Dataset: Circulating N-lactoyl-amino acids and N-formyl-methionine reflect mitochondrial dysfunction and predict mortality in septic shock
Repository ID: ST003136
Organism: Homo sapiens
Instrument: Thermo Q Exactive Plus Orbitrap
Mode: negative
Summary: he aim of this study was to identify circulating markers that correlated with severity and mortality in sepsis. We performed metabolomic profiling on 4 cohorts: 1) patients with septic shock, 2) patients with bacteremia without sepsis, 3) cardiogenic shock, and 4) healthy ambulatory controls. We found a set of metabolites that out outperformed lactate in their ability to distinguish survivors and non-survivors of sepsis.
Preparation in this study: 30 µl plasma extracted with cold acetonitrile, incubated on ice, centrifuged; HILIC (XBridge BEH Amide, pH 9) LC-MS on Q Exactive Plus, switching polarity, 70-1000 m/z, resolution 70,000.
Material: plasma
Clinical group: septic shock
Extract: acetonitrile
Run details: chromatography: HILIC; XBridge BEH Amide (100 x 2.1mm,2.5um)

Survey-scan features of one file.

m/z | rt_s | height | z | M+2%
73.030 | 87 | 9.0e5 | - | -
293.212 | 87 | 8.0e5 | - | -
269.212 | 87 | 8.0e5 | - | -
312.823 | 87 | 4.5e5 | - | -
291.125 | 87 | 3.7e5 | - | -
583.256 | 87 | 3.2e5 | - | -
248.973 | 87 | 2.7e5 | - | -
419.208 | 87 | 2.6e5 | - | -
132.868 | 87 | 2.3e5 | - | -
126.017 | 87 | 2.1e5 | - | -
253.566 | 87 | 1.7e5 | - | -
165.041 | 87 | 1.7e5 | - | -
227.129 | 87 | 1.5e5 | - | -
99.045 | 87 | 9.0e4 | - | -
92.026 | 87 | 8.1e4 | - | -
135.971 | 87 | 7.8e4 | - | -
258.008 | 87 | 6.7e4 | - | -
116.934 | 87 | 5.9e4 | - | -
142.051 | 88 | 8.3e5 | - | -
344.108 | 88 | 8.1e5 | - | -
185.155 | 88 | 6.2e5 | - | -
181.992 | 88 | 6.0e5 | - | -
267.197 | 88 | 5.8e5 | - | -
87.045 | 88 | 5.6e5 | - | -
123.902 | 88 | 2.4e5 | - | -
266.009 | 88 | 2.4e5 | - | -
225.060 | 88 | 2.4e5 | - | -
470.258 | 88 | 2.0e5 | - | -
359.187 | 88 | 1.9e5 | - | -
209.155 | 88 | 1.6e5 | - | -
291.197 | 88 | 1.5e5 | - | -
300.638 | 88 | 1.5e5 | - | -
234.976 | 88 | 1.1e5 | - | -
251.012 | 88 | 8.8e4 | - | -
85.005 | 90 | 8.4e5 | - | -
426.298 | 90 | 8.4e5 | 1 | -
452.313 | 90 | 7.2e5 | - | -
243.197 | 90 | 5.2e5 | - | -
376.097 | 90 | 4.9e5 | 1 | -
331.191 | 90 | 4.7e5 | 1 | -
424.282 | 90 | 4.4e5 | - | -
398.266 | 90 | 4.3e5 | - | -
450.298 | 90 | 3.7e5 | - | -
852.614 | 90 | 3.7e5 | 1 | -
476.247 | 90 | 3.6e5 | 1 | -
892.607 | 90 | 3.3e5 | 1 | -
329.176 | 90 | 3.0e5 | - | -
404.208 | 90 | 2.9e5 | - | -
851.595 | 90 | 2.4e5 | - | -
287.223 | 90 | 2.3e5 | - | -
192.981 | 90 | 2.1e5 | - | -
282.207 | 90 | 2.0e5 | - | -
149.134 | 90 | 1.9e5 | - | -
469.212 | 90 | 1.8e5 | - | -
894.621 | 90 | 1.5e5 | - | -
847.561 | 90 | 1.4e5 | - | -
227.166 | 90 | 1.3e5 | - | -
181.123 | 90 | 1.3e5 | - | -
162.020 | 90 | 8.0e4 | - | -
574.456 | 90 | 7.2e4 | - | -
255.114 | 90 | 6.9e4 | - | -
236.105 | 91 | 8.7e5 | - | -
221.155 | 91 | 6.8e5 | 1 | -
823.561 | 91 | 6.2e5 | - | -
137.024 | 91 | 4.6e5 | - | -
342.203 | 91 | 4.1e5 | - | -
772.529 | 91 | 3.5e5 | 1 | -
309.171 | 91 | 3.4e5 | - | -
838.560 | 91 | 3.3e5 | 1 | -
354.204 | 91 | 2.6e5 | - | -
825.578 | 91 | 2.3e5 | - | -
593.479 | 91 | 2.3e5 | 1 | -
220.147 | 91 | 2.2e5 | - | -
826.599 | 91 | 2.1e5 | - | -
173.072 | 91 | 1.7e5 | - | -
591.463 | 91 | 1.6e5 | - | -
364.188 | 91 | 1.5e5 | - | -
366.203 | 91 | 1.3e5 | - | -
265.181 | 91 | 1.2e5 | - | -
152.986 | 91 | 1.0e5 | - | -
746.513 | 92 | 8.8e5 | 1 | -
790.536 | 92 | 8.6e5 | 1 | -
750.544 | 92 | 8.2e5 | 1 | -
150.056 | 92 | 7.3e5 | - | -
435.202 | 92 | 6.6e5 | 1 | -
127.028 | 92 | 5.6e5 | - | -
774.544 | 92 | 4.2e5 | 1 | -
340.188 | 92 | 3.9e5 | - | -
254.072 | 92 | 3.5e5 | - | -
788.522 | 92 | 3.4e5 | - | -
293.630 | 92 | 3.3e5 | - | -
171.055 | 92 | 3.3e5 | - | -
163.076 | 92 | 3.0e5 | - | -
96.033 | 92 | 2.7e5 | - | -
827.596 | 92 | 2.2e5 | - | -
206.034 | 92 | 2.2e5 | - | -
191.108 | 92 | 1.7e5 | - | -
171.064 | 92 | 1.4e5 | - | -
830.591 | 92 | 1.3e5 | - | -
445.333 | 92 | 1.2e5 | - | -
123.056 | 92 | 1.0e5 | - | -
74.025 | 92 | 9.1e4 | - | -
141.044 | 92 | 7.8e4 | - | -
90.732 | 92 | 6.3e4 | - | -
517.390 | 92 | 5.7e4 | - | -
284.223 | 93 | 5.7e5 | - | -
155.071 | 93 | 5.4e5 | - | -
162.056 | 93 | 5.3e5 | - | -
135.056 | 93 | 5.1e5 | - | -
814.560 | 93 | 4.5e5 | 1 | -
171.012 | 93 | 2.7e5 | - | -
90.734 | 93 | 2.3e5 | - | -
147.118 | 93 | 1.4e5 | - | -
192.914 | 93 | 1.1e5 | - | -
90.845 | 93 | 1.1e5 | - | -
804.577 | 93 | 9.8e4 | - | -
241.156 | 93 | 7.3e4 | - | -
146.926 | 93 | 6.2e4 | - | -
385.169 | 94 | 9.1e5 | 1 | -
714.508 | 94 | 8.0e5 | - | -
742.539 | 94 | 6.7e5 | 1 | -
328.188 | 94 | 3.7e5 | - | -
225.125 | 94 | 3.7e5 | - | -
180.103 | 94 | 3.3e5 | - | -
429.301 | 94 | 3.1e5 | - | -
425.255 | 94 | 1.8e5 | - | -
233.057 | 94 | 1.6e5 | - | -
292.622 | 94 | 1.0e5 | - | -
302.617 | 94 | 7.9e4 | - | -
90.958 | 94 | 6.7e4 | - | -
445.190 | 95 | 7.8e5 | 1 | -
194.046 | 95 | 6.7e5 | - | -
278.606 | 95 | 5.6e5 | 2 | -
271.069 | 95 | 5.3e5 | - | -
286.622 | 95 | 5.0e5 | 2 | -
155.108 | 95 | 4.7e5 | - | -
84.009 | 95 | 4.1e5 | - | -
119.035 | 95 | 4.1e5 | - | -
227.997 | 95 | 4.0e5 | - | -
801.576 | 95 | 3.9e5 | 1 | -
108.022 | 95 | 3.6e5 | - | -
790.563 | 95 | 3.3e5 | 1 | -
387.185 | 95 | 2.5e5 | - | -
121.102 | 95 | 2.2e5 | - | -
716.525 | 95 | 2.0e5 | - | -
313.239 | 95 | 1.1e5 | - | -
828.598 | 95 | 7.3e4 | - | -
84.951 | 97 | 8.7e5 | - | -
281.620 | 97 | 8.6e5 | 2 | -
128.035 | 97 | 8.6e5 | - | -
98.025 | 97 | 8.2e5 | - | -
201.150 | 97 | 7.7e5 | - | -
96.021 | 97 | 7.6e5 | - | -
431.211 | 97 | 7.0e5 | 1 | -
759.566 | 97 | 6.5e5 | 1 | -
496.274 | 97 | 6.1e5 | - | -
187.049 | 97 | 5.7e5 | - | -
211.134 | 97 | 5.6e5 | - | -
221.083 | 97 | 5.6e5 | - | -
183.103 | 97 | 5.2e5 | - | -
562.252 | 97 | 5.1e5 | 1 | -
531.300 | 97 | 4.8e5 | - | -
247.083 | 97 | 4.7e5 | 2 | -
253.145 | 97 | 4.0e5 | - | -
113.012 | 97 | 4.0e5 | - | -
247.072 | 97 | 3.6e5 | 2 | -
352.152 | 97 | 3.5e5 | - | -
82.017 | 97 | 3.5e5 | - | -
296.617 | 97 | 3.4e5 | - | -
199.134 | 97 | 3.1e5 | - | -
314.172 | 97 | 3.0e5 | - | -
733.550 | 97 | 2.9e5 | - | -
150.031 | 97 | 2.9e5 | - | -
189.052 | 97 | 2.9e5 | - | -
270.014 | 97 | 2.9e5 | - | -
209.118 | 97 | 2.4e5 | - | -
109.041 | 97 | 2.4e5 | - | -
81.022 | 97 | 2.3e5 | - | -
885.550 | 97 | 2.2e5 | - | -
266.607 | 97 | 2.2e5 | - | -
308.636 | 97 | 1.9e5 | - | -
787.597 | 97 | 1.8e5 | 1 | -
169.049 | 97 | 1.8e5 | - | -
593.371 | 97 | 1.8e5 | 1 | -
247.155 | 97 | 1.7e5 | - | -
233.067 | 97 | 1.7e5 | - | -
315.254 | 97 | 1.6e5 | - | -
134.061 | 97 | 1.5e5 | - | -
311.223 | 97 | 1.4e5 | - | -
124.015 | 97 | 1.3e5 | - | -
139.051 | 97 | 1.3e5 | - | -
199.098 | 97 | 1.1e5 | - | -
254.574 | 97 | 1.0e5 | - | -
328.086 | 97 | 1.0e5 | - | -
230.056 | 97 | 9.0e4 | - | -
154.051 | 97 | 8.4e4 | - | -
747.567 | 97 | 7.9e4 | - | -
137.036 | 97 | 7.7e4 | - | -
197.049 | 97 | 6.6e4 | - | -
182.046 | 98 | 9.5e5 | 1 | -
